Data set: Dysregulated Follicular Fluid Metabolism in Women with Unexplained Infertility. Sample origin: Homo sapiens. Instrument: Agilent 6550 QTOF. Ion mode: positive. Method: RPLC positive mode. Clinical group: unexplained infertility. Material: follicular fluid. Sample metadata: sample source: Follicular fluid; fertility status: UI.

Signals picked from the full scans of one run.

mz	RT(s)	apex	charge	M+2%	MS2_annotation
185.063	62	2.8e5	-	-
127.022	62	2.7e5	-	-
142.999	62	2.1e5	-	-
107.042	62	1.7e5	-	-
175.034	62	1.4e5	-	-
129.992	62	1.2e5	-	-
172.055	62	7.2e4	-	-
186.063	62	6.8e4	-	-
201.040	62	6.3e4	-	-
157.068	62	5.7e4	-	-
128.022	62	5.5e4	-	-
168.048	62	5.1e4	-	-
176.032	62	5.0e4	-	-
129.019	62	4.5e4	-	-
188.033	62	4.0e4	-	-
115.005	62	3.3e4	-	-
203.050	68	4.4e5	1	-
131.116	68	2.5e5	-	-
158.962	68	1.8e5	1	-
135.000	68	6.3e4	-	-
430.908	68	4.2e4	-	-
352.893	68	2.7e4	-	-
175.116	72	9.8e4	1	-
191.037	72	2.9e4	-	-
261.084	75	2.0e6	1	4
239.103	75	1.5e6	1	4
114.065	75	1.1e6	1	19
283.066	75	7.8e5	1	4
277.058	75	3.7e5	-	-
136.046	75	1.5e5	-	-
543.144	75	1.1e5	-	-
352.160	75	1.1e5	1	9
132.075	75	1.1e5	1	-
299.039	75	9.0e4	1	11
269.086	75	8.4e4	-	-
477.198	75	5.6e4	1	-	C16H37N4O8S2+
419.039	75	4.0e4	-	-
130.048	75	3.5e4	1	-
601.101	75	3.5e4	-	-
175.032	75	3.3e4	-	-
